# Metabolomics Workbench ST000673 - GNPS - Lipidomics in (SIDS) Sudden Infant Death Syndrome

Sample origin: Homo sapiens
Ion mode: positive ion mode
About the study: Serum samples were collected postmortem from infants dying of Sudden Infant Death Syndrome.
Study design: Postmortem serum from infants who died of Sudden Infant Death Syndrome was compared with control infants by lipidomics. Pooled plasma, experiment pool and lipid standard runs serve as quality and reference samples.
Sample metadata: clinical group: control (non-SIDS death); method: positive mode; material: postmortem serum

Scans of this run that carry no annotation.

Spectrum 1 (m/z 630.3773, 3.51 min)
Mass:
88.1142 100.1122 119.0842 133.0650 235.1513 240.1343 307.1176 355.0672 356.0746 357.0738 371.0979 397.2004 504.9791 510.2638 531.2729 535.3045 570.1670 571.3456 577.1020 595.4964 613.4764 630.3754
abundance:
1.3 10.6 6.1 3.8 1.6 1.3 1.8 1.7 2.1 3.7 1.6 1.5 6.2 1.2 44.4 1.3 2.2 1.3 1.3 5.4 1.4 100.0

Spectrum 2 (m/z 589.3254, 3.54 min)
Mass:
59.0645 199.0880 413.2698 529.1364 572.3603 589.3239
abundance:
8.1 1.0 1.4 3.3 1.7 100.0

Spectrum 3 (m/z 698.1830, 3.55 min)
Mass:
498.1504 521.1371 550.1883 594.1649 638.1536 656.1706 698.1770
abundance:
1.8 13.5 1.2 17.5 100.0 7.1 50.5

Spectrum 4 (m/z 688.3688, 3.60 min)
Mass:
105.0706 133.0827 233.1012 245.0998 271.1361 285.1708 391.1879 391.2842 395.2031 403.2102 411.2145 413.2227 431.2271 465.1729 483.1830 503.3019 511.2494 549.2600 551.2825 671.3384 671.4875 688.3669
abundance:
7.9 3.2 2.4 4.3 3.3 10.6 2.5 3.9 3.9 3.5 2.8 6.5 27.1 3.2 4.7 13.9 8.7 12.1 44.3 67.1 3.7 100.0

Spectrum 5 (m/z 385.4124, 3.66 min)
Mass:
59.0608 59.0664 74.0975 88.0780 88.1127 173.0811 267.1631 298.3085 311.2578 324.3270 367.2875 367.3317 368.1712 368.3107 368.3318 368.3516 368.3731 385.4128
abundance:
1.7 2.2 1.2 4.3 100.0 1.1 1.1 1.8 1.2 2.1 2.0 5.6 1.3 1.0 1.3 1.4 6.7 26.6

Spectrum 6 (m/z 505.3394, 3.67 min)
Mass:
59.0638 115.0917 123.0820 133.0656 149.0228 391.2924 392.2729 444.9752 445.2863 445.3385 446.3398 463.2476 473.3481 487.4216 488.2742 488.3038 505.3403
abundance:
13.0 2.5 0.6 1.0 1.4 0.6 1.7 0.6 2.9 0.6 0.6 2.4 2.4 1.8 1.2 1.8 100.0

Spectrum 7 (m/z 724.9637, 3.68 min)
Mass:
88.1155 285.1816 335.1241 413.2628 413.2764 496.7722 520.7377 548.9505 617.9260 724.9649
abundance:
7.0 2.1 15.7 4.3 5.1 7.0 4.3 4.4 12.5 100.0

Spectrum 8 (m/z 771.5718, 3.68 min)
Mass:
184.0740 381.2954 413.2648 771.5788
abundance:
2.0 5.0 100.0 18.5

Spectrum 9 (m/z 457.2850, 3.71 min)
Mass:
59.0629 85.0327 285.1728 289.0926 323.2263 345.1588 374.1335 397.2941 401.2191 422.2531 422.3937 457.2846
abundance:
1.9 1.7 3.2 18.9 33.5 23.4 8.5 13.1 48.9 5.1 1.3 100.0

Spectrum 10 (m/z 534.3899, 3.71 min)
Mass:
88.1128 144.1585 397.0423 427.0871 439.1106 439.1284 447.3728 517.2287 517.2865 517.3298 534.3850
abundance:
47.2 5.2 23.2 18.0 3.0 6.1 12.3 26.4 9.9 6.6 100.0

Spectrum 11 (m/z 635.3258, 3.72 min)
Mass:
163.1090 219.1698 223.0537 241.1953 279.1171 335.1596 335.1971 361.0949 411.0778 467.1302 467.1451 499.1475 500.1476 515.3030 523.1937 573.1507 573.1825 579.2600 579.2983 617.1776 618.1734 635.3234
abundance:
3.3 3.1 2.9 1.6 3.9 1.4 1.9 4.7 3.7 4.7 4.9 1.7 1.7 2.3 28.2 1.2 8.3 16.1 1.9 1.9 16.9 100.0

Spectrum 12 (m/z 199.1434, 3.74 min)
Mass:
56.9666 57.9355 73.0407 74.0990 84.0797 97.9905 98.9759 101.0642 113.9837 116.9461 127.0853 129.1010 138.9682 139.0854 139.9988 157.0949 157.1292 157.9735 158.0115 180.9754 181.0371 199.1431
abundance:
4.1 6.6 4.1 9.6 3.3 4.2 100.0 4.3 10.4 12.0 6.5 4.1 5.3 5.6 20.6 26.3 9.9 43.9 28.8 17.2 3.2 58.7

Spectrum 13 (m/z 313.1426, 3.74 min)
Mass:
65.0429 88.1127 91.0554 119.0807 121.0277 139.0788 149.0226 163.1172 166.1024 181.0826 186.0737 205.0835 205.1054 212.1337 239.0692 295.1852 296.1209 296.1670 296.2277 313.1450
abundance:
2.1 1.4 69.2 1.0 2.4 1.5 100.0 1.2 1.6 1.2 1.3 24.4 3.1 5.4 5.4 2.6 3.5 1.6 4.2 54.8

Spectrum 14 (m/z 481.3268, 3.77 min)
Mass:
88.1111 88.1182 89.1165 89.1244 169.0219 271.2647 327.2865 330.2696 393.2920 413.2580 413.2702 413.3116 421.2778 437.2509 440.3301 446.3710 463.3100 463.3328 463.3805 463.3896 463.4139 464.3654
abundance:
11.6 4.0 4.9 5.1 6.4 3.8 100.0 3.9 4.3 7.5 3.0 3.3 12.3 2.3 3.4 13.2 3.5 4.7 9.9 6.1 9.4 2.3

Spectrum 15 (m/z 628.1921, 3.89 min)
Mass:
73.0487 207.0312 223.0638 241.0713 265.0190 266.9974 281.0488 297.0830 341.0135 355.0682 363.1721 371.0996 389.1111 413.2561 419.2435 429.0882 445.1178 593.1559 611.1491 611.1629 611.3231 628.1887
abundance:
3.1 8.7 25.0 2.9 1.3 17.9 20.2 5.1 19.0 91.4 3.4 100.0 2.7 1.5 2.3 14.4 29.7 8.1 2.5 5.3 6.2 77.9

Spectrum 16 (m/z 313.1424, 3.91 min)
Mass:
57.0712 65.0399 82.0676 88.1103 91.0549 121.0293 130.0683 149.0221 205.0876 212.1242 239.0779 253.1850 313.1418
abundance:
2.0 3.7 1.2 1.2 61.4 2.2 3.0 100.0 34.3 1.9 2.0 3.1 39.2

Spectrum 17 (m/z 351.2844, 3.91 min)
Mass:
85.0433 86.0975 88.1162 127.0788 127.0868 267.1470 274.9814 309.1870 316.9297 333.3145 351.2834
abundance:
2.1 2.8 0.7 1.7 5.0 2.4 1.2 5.2 1.3 9.5 100.0

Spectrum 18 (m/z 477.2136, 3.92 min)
Mass:
117.0113 127.0708 151.0837 159.0164 165.0315 183.0415 215.0812 229.0023 250.1800 311.1694 361.0884 379.1109 414.9048 417.1330 417.1555 435.1638 477.2117
abundance:
3.8 1.8 2.0 1.0 7.3 17.5 1.8 46.3 1.9 2.2 3.1 9.4 3.3 1.7 23.5 100.0 58.0

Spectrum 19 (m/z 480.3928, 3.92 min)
Mass:
88.0765 88.1130 89.1185 90.1229 167.0762 177.0922 184.0712 223.0701 281.0506 333.2393 339.2917 347.2530 361.2802 372.9789 385.3376 399.3622 427.3526 445.3684 445.3950 463.1200 463.3660 480.3934
abundance:
8.0 94.1 35.4 7.5 5.1 2.6 5.4 3.8 2.2 9.6 7.3 4.9 2.5 7.6 2.6 9.2 21.8 48.4 8.3 11.3 21.3 100.0

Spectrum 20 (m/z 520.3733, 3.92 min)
Mass:
133.0837 177.1172 184.0729 237.0994 348.3627 366.3748 414.2710 446.3264 460.3752 479.0954 485.3749 502.3690 503.3073 520.3728
abundance:
0.6 0.9 1.6 0.8 22.0 9.0 1.1 1.9 0.8 0.8 0.8 11.9 3.7 100.0

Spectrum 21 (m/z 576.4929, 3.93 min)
Mass:
95.0878 119.0938 123.1235 137.1382 173.1314 223.1601 279.2283 279.2547 375.3246 447.3562 541.4448 559.3181 559.3531 559.4696 576.4896
abundance:
2.9 1.2 1.8 2.6 3.6 6.5 39.0 1.4 1.6 6.9 6.4 5.2 14.2 64.6 100.0

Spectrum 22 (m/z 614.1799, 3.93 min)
Mass:
89.0601 133.0812 371.2188 429.2296 429.2444 555.1652 597.4317 597.5103 614.1754
abundance:
0.5 1.1 0.5 1.4 2.0 10.1 1.3 1.2 100.0

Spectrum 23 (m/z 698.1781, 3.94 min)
Mass:
498.1651 521.1390 550.1714 550.2028 579.1636 594.1662 636.1651 638.1507 638.2021 656.1617 698.1769
abundance:
1.3 16.2 1.3 1.8 1.4 25.7 1.9 100.0 3.6 19.0 62.4

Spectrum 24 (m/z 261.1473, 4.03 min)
Mass:
88.1175 98.9764 99.9796 133.0665 140.0058 156.9690 158.9903 159.0341 160.0014 160.0315 177.0729 178.1046 261.1461
abundance:
3.3 100.0 17.8 16.4 16.9 17.9 56.2 18.0 42.8 4.5 14.2 19.0 17.3

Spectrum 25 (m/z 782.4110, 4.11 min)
Mass:
124.9998 184.0716 593.5163 697.2487 723.4786 764.4833 764.5086 782.4124
abundance:
0.7 12.8 0.6 0.6 0.6 0.5 1.7 100.0

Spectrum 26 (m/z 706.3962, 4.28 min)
Mass:
88.0763 88.1131 184.0733 413.2654 618.1835 646.1331 646.1811 689.4374 706.3956
abundance:
0.6 21.6 2.9 1.6 1.5 0.7 6.3 1.4 100.0

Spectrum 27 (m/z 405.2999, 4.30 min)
Mass:
57.0729 71.0884 85.1030 113.1346 127.1484 149.0232 238.9170 261.1494 275.1651 279.1542 279.2155 282.9724 293.1776 322.1390 322.1903 322.2317 364.0814 387.3156 387.3557 388.2000 388.3320 405.2982
abundance:
5.1 10.9 3.0 2.9 4.6 33.5 1.7 6.5 6.2 2.2 1.9 1.2 2.8 3.3 1.2 1.6 1.2 0.9 1.2 2.7 1.4 100.0

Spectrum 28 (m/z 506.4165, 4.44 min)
Mass:
57.0757 88.1133 102.1254 102.1324 116.1083 116.1431 361.3121 377.0894 423.2255 433.1435 443.3454 446.3208 448.2632 461.3625 464.3625 465.1818 471.2232 471.2786 488.4077 489.2220 489.3207 506.4172
abundance:
1.8 43.7 6.0 2.3 4.9 8.4 1.5 16.9 5.0 12.3 3.9 5.7 2.3 5.7 2.3 10.7 4.6 1.7 3.0 12.4 3.6 100.0

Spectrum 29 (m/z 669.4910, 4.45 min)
Mass:
59.0638 146.9799 446.4410 486.4258 610.4164 616.1530 616.2049 669.4887
abundance:
0.5 1.0 0.7 18.6 25.6 0.5 0.7 100.0

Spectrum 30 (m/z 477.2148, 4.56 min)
Mass:
57.0737 147.0206 147.1177 159.0807 193.0410 205.0407 213.1634 215.1420 223.0511 241.0634 243.1732 271.2052 279.1138 281.1296 287.0226 297.1247 305.0336 335.1765 343.0837 361.0957 417.1583 477.2146
abundance:
1.7 1.5 1.9 2.9 3.4 2.3 4.6 12.5 18.8 2.1 4.8 21.6 33.2 1.9 1.4 1.9 17.7 64.1 1.7 45.6 100.0 6.7
